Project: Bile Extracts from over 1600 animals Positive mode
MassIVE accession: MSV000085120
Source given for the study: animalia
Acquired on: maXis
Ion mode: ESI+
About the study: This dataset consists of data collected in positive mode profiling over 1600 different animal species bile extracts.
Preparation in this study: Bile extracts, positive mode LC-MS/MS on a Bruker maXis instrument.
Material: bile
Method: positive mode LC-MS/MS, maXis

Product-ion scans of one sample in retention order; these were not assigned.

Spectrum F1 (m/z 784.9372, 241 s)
mz = 540.278 539.283 538.279 521.274 520.269 516.293 502.262 499.287 498.285 481.282 480.276 464.268 463.269 462.267 413.266 395.253 338.256 337.253
RelativeIntensity = 9 30 100 5 26 8 8 6 24 9 37 7 34 92 9 5 4 18

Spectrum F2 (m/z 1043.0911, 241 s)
mz = 1034.599 1033.597 1032.595 1031.594 1013.588 540.280 539.286 538.280 520.268 518.307 517.301 516.297 500.290 499.293 498.288 482.279 481.280 480.278 464.265 463.273 462.266 337.253
RelativeIntensity = 5 14 33 46 4 10 32 100 6 4 12 48 9 21 74 7 18 65 7 20 64 5

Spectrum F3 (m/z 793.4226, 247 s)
mz = 560.261 554.247 539.289 538.283 520.275 518.239 500.213 499.295 498.286 481.279 480.278 465.273 464.279 463.268 463.191 462.266 338.253 337.251 319.239 126.025
RelativeIntensity = 5 7 7 18 6 4 14 7 17 13 28 5 6 27 4 100 7 26 8 4

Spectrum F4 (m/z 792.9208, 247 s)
mz = 554.248 539.277 538.284 520.275 518.232 516.301 500.213 498.288 481.276 480.275 464.269 463.271 462.266 338.252 337.253 319.245
RelativeIntensity = 4 4 15 5 5 6 9 12 8 30 8 28 100 6 18 5

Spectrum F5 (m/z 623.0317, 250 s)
mz = 623.032 559.019 558.016 541.010 540.006 478.988 477.990 475.993 457.980 455.987 415.972 413.978 395.971 393.971 373.965 353.953 351.960 331.955 291.940 290.929 289.944 269.941
RelativeIntensity = 100 4 32 13 96 5 37 20 7 18 15 14 4 22 4 4 9 11 4 4 8 4

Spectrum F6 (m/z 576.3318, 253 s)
mz = 480.281 464.264 463.267 462.266 368.189 338.256 337.252 320.243 319.236 295.249 294.231 228.151 227.180 227.145 227.103 214.168 213.166 211.152 210.137 209.133 209.112 208.064 199.148 159.118 126.022
RelativeIntensity = 14 14 28 100 4 15 63 5 23 4 5 4 7 20 4 5 11 8 5 11 5 13 7 5 17

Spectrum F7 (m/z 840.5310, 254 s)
mz = 498.289 481.276 480.277 464.263 463.270 462.265 338.254 337.251 319.240 208.064 126.025
RelativeIntensity = 12 8 30 6 29 100 7 24 5 4 4

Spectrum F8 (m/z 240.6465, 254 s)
mz = 237.164 227.180 222.127 213.164 211.149 209.135 201.167 199.149 197.128 196.128 185.131 184.117 173.130 171.115 169.105 159.119 157.104 147.123 145.101 143.084 135.115 129.070 127.024 126.023 119.083 109.104 108.015 105.070
RelativeIntensity = 16 11 9 18 20 11 7 16 12 8 14 7 6 8 12 15 10 8 18 18 6 11 10 100 9 8 18 14

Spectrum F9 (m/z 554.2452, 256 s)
mz = 554.243 540.227 538.232 537.243 536.333 536.234 536.123 524.236 518.224 502.252 501.205 500.229 500.160 484.253 462.271 411.281 411.247 411.221 395.250 353.248 337.250 317.224 301.196 298.189 250.162 159.110 145.107 126.021
RelativeIntensity = 100 1 1 3 1 16 2 1 4 2 3 2 1 2 2 1 2 2 1 1 2 1 1 1 1 1 1 2

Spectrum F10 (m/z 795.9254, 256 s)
mz = 561.271 560.256 554.247 540.283 539.285 538.282 520.272 516.297 503.273 502.254 501.212 500.216 499.294 498.295 481.277 480.275 464.267 463.270 462.264 413.268 395.256 338.257 337.251
RelativeIntensity = 4 18 6 6 19 63 16 8 4 8 4 14 6 20 11 39 10 33 100 6 5 5 19

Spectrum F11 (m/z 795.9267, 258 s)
mz = 561.271 560.271 554.257 540.281 539.281 538.280 521.261 520.268 518.227 516.304 502.255 500.209 499.299 498.291 482.277 481.282 480.275 465.266 464.268 463.269 462.266 413.260 338.254 337.250
RelativeIntensity = 6 14 5 7 24 70 6 17 6 8 9 11 4 17 5 9 32 6 14 34 100 6 6 23

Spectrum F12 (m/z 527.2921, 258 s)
mz = 521.264 520.272 503.252 502.261 502.204 485.241 484.244 480.279 464.271 463.270 462.268 414.270 413.263 396.245 395.253 338.258 338.230 337.254 319.242 241.195 227.179 227.141 213.169 209.133 208.059 148.005 145.097 126.025
RelativeIntensity = 8 43 7 36 7 9 40 22 12 31 100 7 38 7 24 9 7 52 22 6 7 13 12 7 13 50 8 9

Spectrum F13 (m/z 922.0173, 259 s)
mz = 922.013 848.121 660.864 645.391 570.233 554.254 553.215 498.254 480.268 463.260 462.271 462.217 462.162 406.386 406.296 337.256 334.233 185.115 166.010 159.120 153.133
RelativeIntensity = 100 3 3 4 3 4 3 5 9 9 16 5 4 3 3 5 4 3 3 3 3

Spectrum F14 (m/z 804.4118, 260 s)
mz = 572.356 562.265 560.253 539.289 539.240 538.277 534.188 521.257 520.267 516.296 500.285 500.212 498.287 482.256 481.288 481.238 481.199 480.274 480.193 465.281 465.243 464.281 463.266 462.268 413.241 338.248 337.254 227.146
RelativeIntensity = 5 5 35 24 10 68 5 5 17 19 6 6 18 5 14 8 5 46 8 7 5 9 28 100 5 6 20 6

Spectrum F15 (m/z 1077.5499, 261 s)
mz = 1075.568 562.246 561.261 560.262 540.282 539.283 538.277 520.260 518.300 517.298 516.301 504.298 502.269 502.233 500.264 499.290 498.286 482.266 481.283 480.274 480.185 464.290 464.256 463.274 462.268 462.165 338.252 337.253
RelativeIntensity = 7 7 19 67 5 11 49 7 5 8 18 7 4 4 5 5 31 7 17 58 5 6 7 45 100 7 6 24

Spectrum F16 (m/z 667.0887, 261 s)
mz = 624.025 623.038 622.989 622.034 621.910 558.013 539.963 214.176 138.097 114.069
RelativeIntensity = 5 17 4 100 8 4 5 4 4 10

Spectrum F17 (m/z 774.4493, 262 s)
mz = 516.300 499.288 498.291 482.287 481.283 481.227 480.274 464.264 463.271 462.270 338.263 337.255
RelativeIntensity = 10 8 22 6 17 4 42 9 27 100 6 21

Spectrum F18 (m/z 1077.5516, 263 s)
mz = 1075.518 1057.547 562.252 561.268 560.260 539.279 538.277 522.293 520.266 518.259 517.293 516.302 500.229 499.295 498.292 482.289 481.282 481.239 480.270 464.268 464.230 463.270 463.185 462.267 462.161 337.254
RelativeIntensity = 5 5 7 17 74 19 36 4 8 7 6 13 5 8 17 6 16 8 43 8 5 37 6 100 4 12

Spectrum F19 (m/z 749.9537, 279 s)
mz = 483.293 482.293 466.284 465.285 464.283
RelativeIntensity = 4 12 9 29 100

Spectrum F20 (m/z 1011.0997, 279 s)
mz = 1000.617 999.606 524.287 523.288 522.287 516.296 504.277 501.306 500.304 498.287 484.292 483.295 482.291 481.279 480.273 466.288 465.285 464.281 462.265
RelativeIntensity = 6 10 8 23 76 12 9 6 12 21 4 15 38 4 19 12 33 100 25

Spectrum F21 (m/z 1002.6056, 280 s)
mz = 483.295 482.292 466.282 465.285 464.282
RelativeIntensity = 4 13 10 32 100

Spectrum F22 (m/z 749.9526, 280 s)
mz = 483.296 482.293 466.281 465.286 464.283 339.270
RelativeIntensity = 4 11 8 29 100 5

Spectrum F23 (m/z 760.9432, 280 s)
mz = 523.295 522.283 505.288 504.277 500.303 487.267 486.265 482.292 480.277 466.282 465.284 464.283 462.270 339.267
RelativeIntensity = 17 49 8 26 5 7 21 16 7 14 36 100 11 6

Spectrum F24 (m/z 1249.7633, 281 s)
mz = 1001.606 1000.603 1000.429 999.603 999.507 522.297 501.306 500.300 484.298 483.295 482.292 467.276 466.277 465.288 465.216 464.283
RelativeIntensity = 14 31 5 46 9 6 13 38 7 28 79 4 10 34 6 100

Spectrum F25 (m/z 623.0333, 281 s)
mz = 623.031 558.015 541.009 540.006 478.994 477.989 476.997 475.993 457.987 455.986 415.973 413.978 395.961 393.971 373.965 353.956 351.959 331.954 329.956 291.937 289.941 287.946 125.993
RelativeIntensity = 88 33 13 100 6 38 4 25 7 21 13 16 4 24 4 7 8 14 7 6 7 5 4

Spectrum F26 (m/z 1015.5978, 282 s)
mz = 538.278 524.279 523.290 522.284 516.304 504.273 500.297 499.296 498.289 486.264 483.286 482.290 481.278 480.276 466.281 465.287 464.282 463.267 462.267 338.256 337.251
RelativeIntensity = 5 6 6 21 6 10 4 7 21 7 5 14 9 39 7 31 100 25 91 6 16

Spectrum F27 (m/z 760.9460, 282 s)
mz = 523.293 522.281 505.282 504.267 498.285 488.258 486.265 482.290 480.274 466.270 465.287 464.282 463.271 462.270 462.209 339.262 337.255
RelativeIntensity = 16 42 8 21 5 5 17 13 7 10 32 100 8 17 4 7 8

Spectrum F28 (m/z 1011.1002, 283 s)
mz = 999.604 530.248 524.270 523.287 522.287 517.288 516.298 504.284 502.303 500.305 499.292 498.285 483.296 482.293 482.219 481.278 480.333 480.280 478.263 466.284 465.286 464.282 463.272 462.266 444.317
RelativeIntensity = 11 17 6 21 59 7 14 9 7 16 10 45 13 41 5 6 6 50 5 10 32 100 8 60 4

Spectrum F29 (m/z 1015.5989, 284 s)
mz = 538.285 523.289 522.284 520.272 516.290 504.275 502.302 499.293 498.283 482.297 481.275 480.274 465.287 465.235 464.279 463.270 462.265 338.260 337.253
RelativeIntensity = 5 4 8 4 9 4 5 13 26 9 10 46 19 4 53 35 100 5 21

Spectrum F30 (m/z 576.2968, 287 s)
mz = 576.292 560.293 559.279 558.282 556.245 542.256 541.281 540.275 539.247 538.260 538.223 523.279 522.262 520.301 520.243 451.285 450.299 433.251 432.285 415.271 414.280 337.122 335.240 297.242 225.082 213.164 208.071 148.006
RelativeIntensity = 100 8 11 36 19 12 12 27 19 56 30 13 36 8 11 24 16 9 11 19 22 10 8 8 8 11 8 48

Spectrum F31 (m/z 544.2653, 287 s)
mz = 544.267 542.359 542.243 538.255 526.255 503.234 491.285 491.260 413.295 391.202 381.315 339.258 281.174 255.213 253.199 249.170 213.161 209.138 185.126 183.119 148.006 147.122 145.101 143.089 135.113 126.027 109.103 107.084
RelativeIntensity = 100 3 5 3 4 3 4 3 3 3 5 3 3 3 4 3 6 3 3 3 4 3 6 4 4 4 5 5

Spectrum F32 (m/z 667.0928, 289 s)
mz = 624.028 623.022 622.031 621.932 621.874 600.298 578.269 540.008 412.265 372.716
RelativeIntensity = 4 11 100 15 5 7 5 10 5 4

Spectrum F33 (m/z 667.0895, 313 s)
mz = 623.035 622.032 621.898 612.213 556.269 540.015 539.973 398.213 393.973 140.073
RelativeIntensity = 12 100 14 6 7 6 6 4 5 5

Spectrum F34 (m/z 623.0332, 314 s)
mz = 623.031 602.021 559.016 558.015 541.009 540.008 495.997 478.995 477.990 475.992 457.982 455.987 415.971 413.976 393.972 373.959 353.958 351.962 331.952 289.944 269.937 125.992
RelativeIntensity = 95 5 5 26 10 100 4 6 36 21 6 16 15 12 17 6 4 9 16 12 6 4

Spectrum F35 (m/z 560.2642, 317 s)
mz = 560.264 558.236 544.304 528.313 526.285 524.236 506.304 505.328 496.319 469.202 431.217 382.335 302.990 299.154 271.198 237.163 201.169 199.108 185.125 184.071 179.004 159.117 148.990 148.001 142.947 142.897 140.049 95.046
RelativeIntensity = 100 6 5 7 4 6 9 4 4 4 4 4 4 4 4 4 4 4 4 11 5 7 4 7 7 5 4 4

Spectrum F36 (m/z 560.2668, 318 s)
mz = 560.260 542.803 542.289 528.327 506.330 504.315 464.261 419.290 297.211 253.179 253.153 245.040 243.041 239.176 215.181 197.125 184.079 171.122 165.072 159.126 151.116 148.008 144.941 142.938 142.914 135.122 110.072 109.091
RelativeIntensity = 100 4 4 4 5 6 5 4 6 5 4 5 4 5 6 5 11 5 4 4 5 9 4 15 4 6 4 7

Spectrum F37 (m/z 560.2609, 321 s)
mz = 560.264 558.249 528.316 526.293 397.289 379.304 339.282 337.264 298.211 243.060 242.019 233.126 227.178 215.181 203.145 201.166 184.079 184.055 175.150 173.130 171.127 150.052 148.006 142.940 135.001 131.091 126.033 121.098
RelativeIntensity = 100 5 5 11 4 9 4 4 5 4 5 4 4 4 5 5 8 5 5 4 4 4 20 24 4 4 4 4

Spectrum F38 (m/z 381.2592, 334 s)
mz = 381.257 333.202 327.201 281.165 253.200 203.150 184.069 135.082 121.104 112.118 107.092
RelativeIntensity = 100 6 6 7 6 6 11 6 7 6 7

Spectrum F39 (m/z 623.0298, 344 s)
mz = 623.030 559.019 558.017 541.013 540.005 539.871 478.981 477.989 475.995 457.982 455.979 416.959 415.976 413.970 411.972 394.971 393.972 373.964 353.962 352.949 351.962 331.952 329.951 309.955 290.925 289.949 287.946 125.994
RelativeIntensity = 78 5 32 9 100 4 5 39 19 8 22 4 17 13 4 4 22 6 7 7 9 9 5 6 5 6 4 4

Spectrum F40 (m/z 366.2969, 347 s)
mz = 366.296 348.289 332.252 299.113 240.099 226.254 210.135 199.150 189.091 169.108 133.107 114.064
RelativeIntensity = 100 4 3 3 4 3 3 7 3 4 4 4

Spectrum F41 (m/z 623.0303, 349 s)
mz = 623.032 558.017 541.007 540.003 478.980 477.989 475.996 457.982 455.990 415.971 413.974 395.967 393.967 373.961 353.952 352.949 351.960 333.950 331.951 329.960 291.937 290.931 290.003 289.945 287.945 269.934 184.077 125.992
RelativeIntensity = 99 41 15 100 7 45 28 7 26 14 19 5 28 5 6 6 10 6 15 8 6 5 5 9 8 6 5 7

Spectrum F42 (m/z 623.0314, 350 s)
mz = 623.031 558.016 541.008 540.008 478.987 477.992 475.998 457.979 455.987 415.974 413.974 393.966 373.954 353.957 351.955 333.947 331.956 311.947 291.938 290.932 289.942 287.954 274.934 204.975 125.993
RelativeIntensity = 86 34 11 100 6 42 20 6 16 19 18 21 6 8 7 7 12 5 5 5 6 4 4 5 5

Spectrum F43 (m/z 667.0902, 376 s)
mz = 623.031 622.028 621.923 471.271 349.251 338.285 262.918 184.076
RelativeIntensity = 19 100 10 5 6 6 4 18

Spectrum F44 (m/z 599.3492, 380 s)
mz = 599.350 554.326 553.357 552.347 552.270 507.357 507.326 506.352 505.349 413.237 413.201 412.229 367.213 366.231 365.227 225.112 194.096 123.118
RelativeIntensity = 36 6 11 36 4 8 8 20 57 14 5 48 6 19 100 40 4 14

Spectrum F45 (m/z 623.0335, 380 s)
mz = 623.030 559.016 558.020 541.007 540.003 494.000 478.979 477.986 477.902 475.992 457.983 455.986 415.967 413.976 411.978 395.967 393.974 373.962 352.946 351.961 333.947 331.955 329.956 290.930 289.937 248.978 184.073 125.991
RelativeIntensity = 92 5 30 14 100 5 5 37 4 18 7 22 13 13 4 5 21 5 6 5 5 11 4 5 7 4 6 4

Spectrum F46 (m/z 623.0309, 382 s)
mz = 623.030 558.015 541.004 540.007 539.897 478.980 477.989 475.992 457.975 455.989 415.968 414.972 413.977 393.973 391.978 373.962 353.954 352.951 351.961 333.952 331.956 329.948 292.927 289.945 287.946 269.939 245.939 184.074
RelativeIntensity = 100 34 14 98 9 5 42 21 9 24 16 7 17 25 5 5 10 5 10 6 12 5 5 6 8 5 5 7

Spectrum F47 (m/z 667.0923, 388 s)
mz = 623.040 623.005 622.952 622.029 621.962 621.868 558.015 540.010 488.283 459.205 451.241 351.960 325.045 246.062 216.919 204.097 184.073 146.982 119.090 104.109 95.084
RelativeIntensity = 14 10 6 100 17 6 9 10 5 5 5 5 5 5 7 5 32 9 5 6 6

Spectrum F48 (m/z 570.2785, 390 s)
mz = 513.293 513.217 485.252 485.222 484.255 483.576 483.240 483.128 466.231 466.182 466.075 465.232 465.147 445.205 403.961 367.323 365.142 341.310 341.265 285.257 234.997 184.073 146.981 142.948 142.932 124.940 104.111 104.081
RelativeIntensity = 45 5 5 6 27 5 97 7 24 9 7 100 6 4 5 9 5 13 4 5 6 13 9 10 8 16 5 6

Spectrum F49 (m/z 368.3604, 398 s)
mz = 368.360 366.344 337.341 336.335 308.321 307.305 306.264 280.305 266.283 220.103 215.177 154.943 138.057 121.071 106.049
RelativeIntensity = 36 5 17 100 8 22 4 6 6 4 4 5 6 5 12

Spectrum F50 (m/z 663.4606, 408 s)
mz = 663.464 622.010 621.945 572.240 540.011 539.899 386.235 382.213 381.217 357.243 355.227 355.191 351.244 339.287 338.838 338.284 333.238 333.167 280.980 184.077 155.014
RelativeIntensity = 100 20 9 3 3 3 3 3 4 18 4 3 3 4 3 3 10 3 3 6 4

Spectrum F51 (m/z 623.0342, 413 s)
mz = 623.035 602.029 559.025 558.016 541.009 540.005 539.887 477.992 475.990 457.977 455.988 415.976 413.975 393.972 354.950 353.950 351.949 347.200 331.951 309.952 292.925 291.935 290.926 289.946 287.949 269.938 185.082 184.075
RelativeIntensity = 89 5 6 31 13 100 6 41 24 9 21 15 23 32 5 5 9 5 16 5 8 6 6 9 8 7 6 57
